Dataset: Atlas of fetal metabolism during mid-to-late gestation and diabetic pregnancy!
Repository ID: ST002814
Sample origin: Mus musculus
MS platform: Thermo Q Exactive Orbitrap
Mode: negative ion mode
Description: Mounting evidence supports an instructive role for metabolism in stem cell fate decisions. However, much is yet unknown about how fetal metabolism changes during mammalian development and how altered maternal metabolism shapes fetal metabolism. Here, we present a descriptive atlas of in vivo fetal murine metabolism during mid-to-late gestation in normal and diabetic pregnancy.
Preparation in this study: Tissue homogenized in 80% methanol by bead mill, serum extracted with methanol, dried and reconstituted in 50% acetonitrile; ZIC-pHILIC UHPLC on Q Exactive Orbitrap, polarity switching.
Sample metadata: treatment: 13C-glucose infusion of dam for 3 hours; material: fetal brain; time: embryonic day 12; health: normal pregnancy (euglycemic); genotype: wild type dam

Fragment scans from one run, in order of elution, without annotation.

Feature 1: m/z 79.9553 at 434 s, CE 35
```text
79.956; 999
79.976; 21
```

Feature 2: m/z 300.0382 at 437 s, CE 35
```text
71.012; 35
79.956; 43
87.007; 27
115.002; 162
124.006; 999
175.023; 238
```

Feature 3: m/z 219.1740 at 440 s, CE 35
```text
88.039; 5
89.023; 10
128.034; 8
129.037; 13
130.041; 7
219.174; 999
```

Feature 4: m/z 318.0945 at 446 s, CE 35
```text
60.992; 261
78.957; 505
96.968; 92
122.984; 42
124.006; 42
124.999; 349
126.002; 98
152.994; 254
167.010; 44
171.005; 999
181.026; 59
182.057; 126
197.021; 279
226.048; 99
256.095; 33
```

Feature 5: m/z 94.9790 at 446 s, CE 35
```text
76.968; 999
94.979; 518
```

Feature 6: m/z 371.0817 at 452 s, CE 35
```text
59.012; 26
71.012; 83
75.007; 174
87.007; 82
99.007; 64
115.002; 293
129.018; 185
159.028; 124
175.023; 478
177.039; 22
195.050; 999
```

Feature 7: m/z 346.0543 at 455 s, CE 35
```text
78.957; 999
96.968; 376
124.006; 24
134.046; 141
138.979; 20
150.979; 43
211.000; 25
346.054; 36
```

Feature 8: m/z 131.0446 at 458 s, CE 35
```text
59.012; 389
71.013; 329
81.074; 351
90.970; 999
103.002; 656
115.002; 511
115.040; 315
```

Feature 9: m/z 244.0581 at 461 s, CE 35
```text
60.992; 596
78.957; 999
95.960; 287
96.968; 708
122.984; 259
138.979; 29
152.010; 204
```

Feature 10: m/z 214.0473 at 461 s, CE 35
```text
78.957; 619
140.010; 999
152.994; 261
171.005; 22
214.047; 394
```

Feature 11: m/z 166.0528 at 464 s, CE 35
```text
68.994; 142
78.957; 15
79.956; 360
80.964; 41
95.960; 11
122.031; 28
166.053; 999
```

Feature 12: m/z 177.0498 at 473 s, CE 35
```text
87.007; 999
90.046; 431
90.922; 356
91.049; 395
96.002; 275
103.129; 244
108.932; 514
```

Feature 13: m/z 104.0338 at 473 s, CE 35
```text
60.008; 81
72.008; 928
74.023; 999
104.034; 550
```

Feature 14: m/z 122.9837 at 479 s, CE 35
```text
78.958; 999
79.956; 37
122.984; 58
```

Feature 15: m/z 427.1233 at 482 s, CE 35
```text
60.992; 220
78.957; 440
95.960; 47
96.968; 999
122.984; 154
152.010; 74
```

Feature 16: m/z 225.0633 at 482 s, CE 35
```text
55.953; 43
78.957; 999
95.960; 55
96.968; 182
122.984; 185
124.005; 77
168.042; 260
```

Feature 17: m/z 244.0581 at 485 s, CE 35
```text
60.992; 645
78.957; 999
95.960; 313
96.968; 733
122.984; 234
138.978; 27
152.010; 222
```

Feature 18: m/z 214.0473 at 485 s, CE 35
```text
78.957; 631
140.010; 999
152.994; 243
171.005; 22
214.048; 393
```

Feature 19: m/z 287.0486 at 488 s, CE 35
```text
81.928; 22
88.039; 170
104.034; 77
114.019; 29
114.995; 21
115.003; 78
132.029; 999
158.803; 21
166.017; 43
172.009; 29
```

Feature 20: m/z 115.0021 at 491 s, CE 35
```text
59.012; 119
68.994; 62
71.012; 999
71.049; 59
72.016; 146
74.023; 125
87.007; 46
102.117; 23
115.002; 95
```

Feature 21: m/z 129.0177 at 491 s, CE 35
```text
71.012; 120
88.016; 22
88.039; 999
114.018; 57
115.002; 282
```

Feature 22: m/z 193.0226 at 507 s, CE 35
```text
59.012; 95
59.930; 89
75.007; 806
78.958; 110
80.964; 133
89.023; 103
99.007; 132
106.980; 136
124.006; 999
129.018; 270
152.002; 382
```

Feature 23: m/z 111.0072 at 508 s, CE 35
```text
50.650; 70
55.509; 72
63.563; 102
68.994; 999
69.033; 266
105.778; 94
```

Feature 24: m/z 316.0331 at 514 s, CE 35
```text
79.956; 21
80.964; 61
124.006; 999
149.985; 22
152.001; 60
173.008; 33
207.991; 24
219.991; 237
238.002; 88
250.002; 26
262.002; 46
280.012; 22
298.023; 293
```

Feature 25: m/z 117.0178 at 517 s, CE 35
```text
73.028; 999
74.031; 73
99.007; 90
117.018; 250
```

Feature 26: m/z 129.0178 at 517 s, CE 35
```text
57.940; 24
59.013; 28
69.033; 30
71.012; 91
86.031; 48
87.035; 35
87.043; 92
88.039; 999
89.042; 80
95.023; 37
114.018; 133
115.002; 310
125.050; 31
```

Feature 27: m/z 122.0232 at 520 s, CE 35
```text
79.956; 999
```

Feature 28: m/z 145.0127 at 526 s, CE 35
```text
57.033; 95
73.028; 170
83.012; 23
99.007; 27
100.996; 23
101.023; 999
102.026; 138
145.013; 101
```

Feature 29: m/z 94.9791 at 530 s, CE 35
```text
76.968; 999
94.979; 532
```

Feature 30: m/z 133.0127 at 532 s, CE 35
```text
71.012; 429
72.016; 55
72.992; 95
89.023; 63
115.002; 999
116.005; 160
133.013; 388
```

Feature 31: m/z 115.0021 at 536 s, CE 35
```text
59.012; 21
68.994; 38
71.012; 999
71.049; 37
72.016; 49
115.002; 113
```

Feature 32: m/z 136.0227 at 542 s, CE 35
```text
73.019; 289
73.995; 39
74.022; 144
74.998; 46
78.958; 57
91.030; 42
109.940; 33
118.012; 999
119.015; 65
136.023; 422
```

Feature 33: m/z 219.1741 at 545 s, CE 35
```text
78.958; 10
99.007; 6
219.174; 999
```

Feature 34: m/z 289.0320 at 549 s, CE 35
```text
78.957; 188
87.007; 100
96.968; 999
129.018; 29
133.013; 29
138.979; 44
199.000; 43
```

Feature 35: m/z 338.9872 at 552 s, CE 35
```text
60.905; 21
78.957; 999
96.968; 155
150.979; 40
161.820; 24
168.989; 740
200.095; 22
```

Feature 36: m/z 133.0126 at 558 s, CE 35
```text
71.012; 427
72.016; 38
72.992; 96
89.023; 72
115.002; 999
116.005; 135
133.013; 386
```

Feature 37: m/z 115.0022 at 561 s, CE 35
```text
68.994; 57
71.012; 999
72.015; 77
115.002; 133
```

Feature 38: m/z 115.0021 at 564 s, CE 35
```text
60.992; 886
71.012; 83
72.016; 120
72.968; 343
73.019; 239
73.028; 999
74.992; 157
89.094; 86
99.007; 149
```

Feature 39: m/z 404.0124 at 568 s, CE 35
```text
79.956; 58
106.979; 48
124.006; 999
152.001; 887
195.991; 109
```

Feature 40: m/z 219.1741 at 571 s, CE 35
```text
78.957; 26
219.174; 999
```

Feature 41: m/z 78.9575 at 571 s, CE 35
```text
78.957; 999
```

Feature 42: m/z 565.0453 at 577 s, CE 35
```text
78.957; 999
96.968; 656
111.018; 107
138.978; 59
150.979; 67
158.924; 195
176.934; 46
192.989; 35
211.000; 160
241.011; 209
272.956; 187
280.022; 87
305.017; 47
320.978; 83
323.027; 570
384.983; 117
402.993; 33
```

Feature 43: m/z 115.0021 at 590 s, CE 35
```text
59.012; 59
63.027; 27
68.994; 106
71.012; 999
71.049; 65
87.007; 33
115.002; 196
```

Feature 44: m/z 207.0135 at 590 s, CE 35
```text
72.992; 30
75.007; 321
89.023; 83
117.018; 28
135.028; 999
136.031; 22
```

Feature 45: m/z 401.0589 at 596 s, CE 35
```text
58.028; 62
84.044; 21
96.008; 520
96.959; 225
96.991; 33
102.054; 27
128.034; 999
146.044; 271
155.045; 140
156.029; 21
182.044; 277
226.035; 112
285.072; 191
```

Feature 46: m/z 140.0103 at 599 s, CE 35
```text
73.028; 22
74.992; 93
78.957; 999
122.905; 37
140.010; 81
```

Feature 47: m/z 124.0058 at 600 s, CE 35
```text
79.931; 62
79.956; 313
86.019; 65
124.006; 999
```

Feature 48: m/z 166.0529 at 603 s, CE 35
```text
68.994; 137
79.956; 339
80.964; 26
87.007; 7
122.031; 12
122.966; 11
166.053; 999
```

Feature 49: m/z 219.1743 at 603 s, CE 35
```text
219.096; 9
219.129; 11
219.174; 999
219.209; 16
219.266; 13
```

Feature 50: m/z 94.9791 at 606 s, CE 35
```text
76.968; 999
94.979; 607
```

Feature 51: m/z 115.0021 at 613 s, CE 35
```text
68.994; 94
71.012; 999
71.049; 93
72.015; 36
80.990; 33
115.002; 96
```

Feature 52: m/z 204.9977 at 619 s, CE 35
```text
59.012; 97
60.992; 24
71.012; 34
71.049; 33
72.992; 999
75.007; 70
87.007; 61
88.986; 82
103.002; 426
105.018; 938
116.981; 836
125.023; 133
133.013; 282
171.184; 24
```

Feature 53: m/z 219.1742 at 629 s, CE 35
```text
96.958; 33
98.954; 16
219.174; 999
```

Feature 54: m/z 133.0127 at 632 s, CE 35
```text
59.012; 37
59.966; 26
71.012; 394
72.016; 40
72.992; 67
80.964; 48
87.007; 30
89.023; 73
90.970; 186
115.002; 999
116.006; 155
133.013; 334
```

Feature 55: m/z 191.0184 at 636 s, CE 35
```text
57.033; 29
85.028; 308
86.031; 34
87.007; 467
88.011; 42
111.007; 999
112.011; 135
129.018; 60
191.018; 61
```

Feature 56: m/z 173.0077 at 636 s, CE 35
```text
85.028; 999
86.031; 104
111.007; 161
129.018; 134
130.021; 22
```

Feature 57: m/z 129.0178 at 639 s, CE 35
```text
58.992; 192
68.994; 179
85.028; 999
85.049; 21
86.031; 168
129.017; 80
```

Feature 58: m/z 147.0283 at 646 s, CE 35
```text
70.945; 179
85.028; 577
87.007; 952
103.039; 230
147.028; 999
```

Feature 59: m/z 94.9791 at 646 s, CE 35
```text
76.968; 999
94.979; 584
```

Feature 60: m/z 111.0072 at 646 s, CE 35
```text
67.017; 336
68.021; 34
83.012; 42
85.028; 18
111.007; 999
```

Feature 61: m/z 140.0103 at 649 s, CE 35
```text
68.013; 195
74.992; 327
78.958; 999
93.857; 26
103.967; 27
122.905; 43
140.010; 71
```

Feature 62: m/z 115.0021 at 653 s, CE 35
```text
66.072; 38
68.994; 100
71.012; 999
71.049; 67
97.028; 56
100.929; 39
115.002; 63
```

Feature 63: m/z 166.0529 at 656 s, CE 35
```text
68.994; 127
79.956; 353
80.964; 28
122.031; 9
122.966; 24
166.053; 999
```

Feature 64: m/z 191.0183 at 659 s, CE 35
```text
57.033; 30
85.028; 303
86.031; 29
87.007; 471
88.011; 44
111.007; 999
112.011; 134
129.018; 67
191.018; 71
```

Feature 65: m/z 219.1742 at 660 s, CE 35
```text
78.957; 5
219.174; 999
```

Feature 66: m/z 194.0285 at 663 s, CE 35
```text
59.040; 52
86.031; 103
87.007; 66
87.035; 457
88.011; 407
88.038; 98
89.014; 311
90.017; 58
96.968; 138
112.011; 65
113.014; 895
114.017; 999
115.021; 57
131.024; 78
132.028; 85
158.007; 60
176.018; 49
194.028; 132
```

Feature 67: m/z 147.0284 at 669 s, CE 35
```text
59.012; 407
85.028; 713
87.007; 888
104.935; 240
129.017; 593
147.028; 999
```

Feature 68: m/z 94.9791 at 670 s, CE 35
```text
76.969; 999
94.979; 589
```

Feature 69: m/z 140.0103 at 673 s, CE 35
```text
67.061; 29
68.013; 37
73.028; 36
74.992; 860
78.049; 29
78.958; 999
122.906; 47
140.010; 50
```

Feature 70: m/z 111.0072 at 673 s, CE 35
```text
63.920; 102
67.017; 322
82.970; 104
83.013; 138
111.007; 999
```

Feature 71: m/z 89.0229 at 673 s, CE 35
```text
72.058; 22
73.010; 48
82.062; 25
89.023; 999
```

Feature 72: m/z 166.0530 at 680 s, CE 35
```text
60.992; 15
68.994; 117
79.956; 343
80.964; 34
122.031; 9
122.966; 43
140.976; 23
166.053; 999
```

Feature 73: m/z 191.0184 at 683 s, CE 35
```text
57.033; 30
72.992; 34
73.028; 30
85.028; 319
86.031; 27
87.007; 402
88.011; 33
111.007; 999
112.011; 119
117.018; 54
129.018; 101
154.997; 50
173.008; 52
191.018; 76
```

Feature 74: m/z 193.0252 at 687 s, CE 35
```text
75.007; 45
78.957; 83
87.035; 64
88.011; 71
88.038; 79
89.014; 71
90.017; 41
96.968; 300
114.017; 403
115.021; 159
116.927; 109
118.061; 25
154.958; 44
176.894; 999
176.927; 201
177.893; 105
177.904; 47
177.928; 25
```
